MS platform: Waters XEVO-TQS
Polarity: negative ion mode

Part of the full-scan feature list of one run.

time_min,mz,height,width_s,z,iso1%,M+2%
10.01,140.649,1.8e6,16,-,-,-
10.15,265.297,2.8e6,26,-,-,-
10.15,293.017,2.3e6,29,-,-,-
10.15,118.753,2.2e6,58,-,-,-
10.15,76.753,2.1e6,71,-,-,-
10.15,498.439,1.9e6,29,-,-,-
10.15,118.561,1.8e6,29,-,-,-
10.19,498.503,2.7e6,58,-,-,-
10.19,477.635,2.5e6,40,-,-,-
10.19,498.375,1.7e6,40,-,-,-
10.23,264.785,3.4e6,11,-,-,-
10.23,266.769,2.1e6,95,-,-,-
10.23,293.337,1.9e6,26,-,-,-
10.23,151.853,1.8e6,50,-,-,-
10.28,119.073,4.5e6,11,-,-,-
10.28,265.105,2.4e6,63,-,-,-
10.28,283.798,2.2e6,47,-,-,-
10.28,265.425,2.0e6,29,-,-,-
10.28,184.824,1.8e6,37,-,-,-
10.28,499.143,1.8e6,24,-,-,-
10.28,152.173,1.7e6,42,-,-,-
10.32,325.153,2.7e6,16,-,-,-
10.32,267.025,2.3e6,34,-,-,-
10.32,268.754,2.1e6,24,-,-,-
10.32,77.137,1.9e6,111,-,-,-
10.32,135.783,1.8e6,40,-,-,-
10.32,576.148,1.8e6,34,-,-,-
10.36,241.098,2.1e6,42,-,-,-
10.36,196.668,1.9e6,45,-,-,-
10.41,479.235,2.0e6,40,-,-,-
10.50,293.145,2.2e6,58,-,-,-
10.50,451.710,2.1e6,82,-,-,-
10.50,151.981,1.9e6,24,-,-,-
10.50,151.789,1.9e6,47,-,-,-
10.50,284.566,1.8e6,13,-,-,-
10.50,253.133,1.7e6,42,-,-,-
10.54,267.154,2.8e6,42,-,-,-
10.54,135.911,2.2e6,37,-,-,-
10.54,367.211,2.0e6,45,-,-,-
10.54,135.847,1.7e6,42,-,-,-
10.54,119.329,1.7e6,18,-,-,-
10.63,477.827,3.7e6,66,-,-,-
10.63,265.041,2.6e6,34,-,-,-
10.63,293.209,2.4e6,34,-,-,-
10.63,76.689,2.4e6,55,-,-,-
10.63,367.147,1.8e6,55,-,-,-
10.67,266.961,2.1e6,53,-,-,-
10.72,283.606,4.0e6,50,-,-,-
10.72,479.491,2.8e6,24,-,-,-
10.72,284.118,2.7e6,24,-,-,-
10.72,241.162,1.9e6,45,-,-,-
10.80,264.913,2.4e6,47,-,-,-
10.85,180.343,3.2e6,66,-,-,-
10.85,264.721,2.3e6,40,-,-,-
10.85,451.838,1.7e6,76,-,-,-
10.89,253.069,2.0e6,37,-,-,-
10.89,284.502,1.8e6,34,-,-,-
10.94,265.169,3.2e6,63,-,-,-
10.94,255.950,2.5e6,95,-,-,-
10.94,283.862,2.4e6,69,-,-,-
10.94,93.208,1.9e6,105,-,-,-
10.94,284.630,1.7e6,18,-,-,-
10.94,324.961,1.7e6,26,-,-,-
10.98,452.158,1.9e6,32,-,-,-
10.98,252.749,1.7e6,13,-,-,-
11.02,478.339,4.3e6,119,-,-,-
11.02,283.926,3.3e6,16,-,-,-
11.02,268.818,2.0e6,37,-,-,-
11.07,477.891,4.2e6,87,-,-,-
11.07,284.374,2.7e6,26,-,-,-
11.07,266.705,1.9e6,82,-,-,-
11.07,114.912,1.8e6,53,-,-,-
11.11,151.725,2.3e6,53,-,-,-
11.11,93.144,2.0e6,21,-,-,-
11.11,135.847,1.9e6,26,-,-,-
11.16,151.661,1.8e6,32,-,-,-
11.20,256.014,3.1e6,53,-,-,-
11.20,451.518,3.0e6,34,-,-,-
11.20,256.462,2.3e6,79,-,-,-
11.20,115.232,1.8e6,16,-,-,-
11.24,451.390,3.8e6,16,-,-,-
11.24,450.814,3.7e6,26,-,-,-
11.24,269.202,2.1e6,50,-,-,-
11.29,478.531,3.8e6,140,-,-,-
11.29,140.841,3.3e6,40,-,-,-
11.29,137.128,1.9e6,29,-,-,-
11.33,477.763,4.1e6,42,-,-,-
11.33,150.445,3.5e6,16,-,-,-
11.33,256.526,2.4e6,16,-,-,-
11.33,479.427,2.3e6,47,-,-,-
11.37,268.946,2.0e6,63,-,-,-
11.42,256.590,2.5e6,37,-,-,-
11.46,136.104,2.1e6,47,-,-,-
11.46,156.975,1.7e6,21,-,-,-
11.51,92.888,2.5e6,24,-,-,-
11.59,478.147,4.9e6,142,-,-,-
11.59,499.015,2.9e6,105,-,-,-
11.59,499.079,2.7e6,18,-,-,-
11.59,94.872,2.1e6,24,-,-,-
11.64,499.143,2.8e6,40,-,-,-
11.64,284.054,2.2e6,148,-,-,-
11.64,173.044,1.9e6,63,-,-,-
11.64,136.808,1.9e6,53,-,-,-
11.64,115.168,1.7e6,26,-,-,-
11.68,478.275,5.0e6,134,-,-,-
11.68,151.469,3.5e6,24,-,-,-
11.68,256.398,3.4e6,24,-,-,-
11.68,147.051,2.6e6,18,-,-,-
11.68,266.641,1.9e6,82,-,-,-
11.68,632.028,1.9e6,16,-,-,-
11.73,478.851,2.2e6,66,-,-,-
11.73,119.137,1.8e6,50,-,-,-
11.73,175.029,1.8e6,47,-,-,-
11.77,283.862,2.3e6,29,-,-,-
11.77,136.936,1.8e6,50,-,-,-
11.81,478.915,2.5e6,113,-,-,-
11.81,137.192,1.7e6,47,-,-,-
11.81,217.475,1.7e6,11,-,-,-
11.86,146.987,2.6e6,37,-,-,-
11.86,284.310,2.2e6,42,-,-,-
11.86,62.347,2.0e6,61,-,-,-
11.86,632.284,1.8e6,21,-,-,-
11.86,172.596,1.8e6,76,-,-,-
11.90,137.064,2.1e6,76,-,-,-
11.90,576.468,1.7e6,29,-,-,-
11.95,479.107,2.2e6,66,-,-,-
11.99,201.086,3.0e6,16,-,-,-
11.99,267.025,2.2e6,16,-,-,-
12.03,216.514,7.2e6,90,-,-,-
12.03,266.705,2.4e6,37,-,-,-
12.08,478.723,3.2e6,21,-,-,-
12.08,218.115,2.4e6,47,-,-,-
12.08,114.848,2.2e6,71,-,-,-
12.08,269.266,1.8e6,47,-,-,-
12.08,115.040,1.7e6,63,-,-,-
12.12,217.027,1.3e7,113,-,-,-
12.12,92.952,2.3e6,121,-,-,-
12.12,136.040,2.3e6,34,-,-,-
12.12,114.976,2.1e6,87,-,-,-
12.12,293.337,2.0e6,21,-,-,-
12.16,479.555,2.2e6,45,-,-,-
12.16,92.695,2.1e6,69,-,-,-
12.16,201.278,1.7e6,29,-,-,-
12.21,217.347,5.9e6,103,-,-,-
12.21,226.822,1.8e6,21,-,-,-
12.25,216.835,1.3e7,129,-,-,-
12.25,93.272,1.8e6,87,-,-,-
12.30,216.450,6.2e6,84,-,-,-
12.30,298.586,1.8e6,26,-,-,-
12.30,172.916,1.8e6,21,-,-,-
12.34,216.963,1.4e7,105,-,-,-
12.34,119.009,3.3e6,18,-,-,-
12.34,255.950,2.7e6,24,-,-,-
12.34,168.691,2.2e6,26,-,-,-
12.34,151.725,2.1e6,13,-,-,-
12.34,170.932,1.8e6,61,-,-,-
12.38,217.411,2.9e6,61,-,-,-
12.38,172.660,1.8e6,66,-,-,-
12.43,227.206,2.7e6,45,-,-,-
12.43,92.823,2.3e6,71,-,-,-
12.43,117.025,2.1e6,13,-,-,-
12.43,136.872,1.7e6,24,-,-,-
12.47,479.171,3.3e6,13,-,-,-
12.47,164.786,2.0e6,26,-,-,-
12.52,216.707,1.3e7,79,-,-,-
12.52,217.155,1.3e7,132,-,-,-
12.52,217.091,1.2e7,103,-,-,-
12.52,216.642,1.0e7,126,-,-,-
12.52,217.283,8.5e6,113,-,-,-
12.52,171.060,2.0e6,84,-,-,-
12.52,174.581,1.8e6,40,-,-,-
12.52,217.475,1.8e6,69,-,-,-
12.56,216.899,1.4e7,140,-,-,-
12.56,216.578,9.3e6,97,-,-,-
12.56,169.139,1.8e6,134,-,-,-
12.60,217.219,9.3e6,142,-,-,-
12.60,479.491,2.3e6,37,-,-,-
12.60,498.311,2.3e6,16,-,-,-
12.60,200.894,2.0e6,24,-,-,-
12.60,218.179,1.8e6,11,-,-,-
12.65,216.386,2.9e6,61,-,-,-
12.65,267.089,2.2e6,232,-,-,-
12.65,267.282,1.7e6,58,-,-,-
12.69,293.081,1.9e6,18,-,-,-
12.69,338.725,1.7e6,16,-,-,-
12.74,269.074,1.9e6,37,-,-,-
12.78,268.818,1.9e6,42,-,-,-
12.82,498.375,2.0e6,100,-,-,-
12.82,266.897,1.7e6,55,-,-,-
12.82,200.958,1.7e6,34,-,-,-
12.91,499.079,2.3e6,18,-,-,-
12.91,240.970,1.9e6,21,-,-,-
12.91,292.889,1.9e6,50,-,-,-
12.91,136.040,1.9e6,37,-,-,-
13.00,450.942,3.9e6,16,-,-,-
13.00,266.961,2.6e6,11,-,-,-
13.00,284.502,1.7e6,26,-,-,-
13.04,477.635,2.0e6,34,-,-,-
13.04,269.138,2.0e6,63,-,-,-
13.09,169.075,2.0e6,21,-,-,-
13.09,264.657,1.8e6,18,-,-,-
13.13,152.237,2.1e6,79,-,-,-
13.17,157.103,2.1e6,55,-,-,-
13.17,168.627,2.1e6,105,-,-,-
13.17,168.883,2.1e6,37,-,-,-
13.17,499.143,1.8e6,24,-,-,-
13.17,59.402,1.7e6,29,-,-,-
13.17,269.202,1.7e6,58,-,-,-
13.31,265.169,2.3e6,34,-,-,-
13.31,137.256,2.1e6,18,-,-,-
13.31,264.721,2.0e6,21,-,-,-
13.31,201.022,1.9e6,71,-,-,-
13.31,171.124,1.8e6,50,-,-,-
13.39,498.439,2.1e6,40,-,-,-
13.39,137.192,1.9e6,79,-,-,-
13.44,168.755,1.8e6,69,-,-,-
13.48,168.947,2.4e6,18,-,-,-
13.53,479.555,2.4e6,47,-,-,-
13.53,170.932,2.4e6,34,-,-,-
13.53,266.961,2.2e6,34,-,-,-
13.53,146.795,2.0e6,34,-,-,-
13.53,479.491,1.7e6,95,-,-,-
13.57,255.822,3.0e6,34,-,-,-
13.57,265.105,2.3e6,29,-,-,-
13.57,147.179,2.2e6,53,-,-,-
13.61,170.804,2.4e6,24,-,-,-
13.61,265.233,2.2e6,32,-,-,-
13.61,170.548,1.8e6,11,-,-,-
13.66,160.560,1.7e6,34,-,-,-
13.70,451.518,3.7e6,42,-,-,-
13.70,255.886,3.2e6,18,-,-,-
13.75,266.513,2.2e6,24,-,-,-
13.79,136.744,2.0e6,13,-,-,-
13.79,62.347,1.9e6,82,-,-,-
13.79,174.837,1.9e6,45,-,-,-
13.79,171.764,1.7e6,21,-,-,-
13.83,156.783,2.5e6,16,-,-,-
13.83,146.859,2.4e6,74,-,-,-
13.83,93.208,1.9e6,97,-,-,-
13.92,156.911,1.9e6,24,-,-,-
13.97,92.695,1.8e6,66,-,-,-
14.01,118.945,2.2e6,29,-,-,-
14.01,88.726,1.9e6,18,-,-,-
14.05,61.643,4.8e6,177,-,-,-
14.05,59.402,2.0e6,34,-,-,-
14.05,275.028,1.8e6,16,-,-,-
14.10,168.563,1.9e6,32,-,-,-
14.10,266.641,1.7e6,58,-,-,-
14.19,265.361,1.9e6,16,-,-,-
14.19,240.906,1.9e6,16,-,-,-
14.23,118.753,1.8e6,24,-,-,-
14.27,173.044,2.8e6,45,-,-,-
14.27,284.502,1.7e6,34,-,-,-
14.32,421.816,1.8e6,16,-,-,-
14.36,88.982,1.7e6,21,-,-,-
14.40,114.656,2.6e6,45,-,-,-
14.40,180.471,1.7e6,66,-,-,-
14.58,479.427,1.9e6,18,-,-,-
14.62,157.295,1.9e6,18,-,-,-
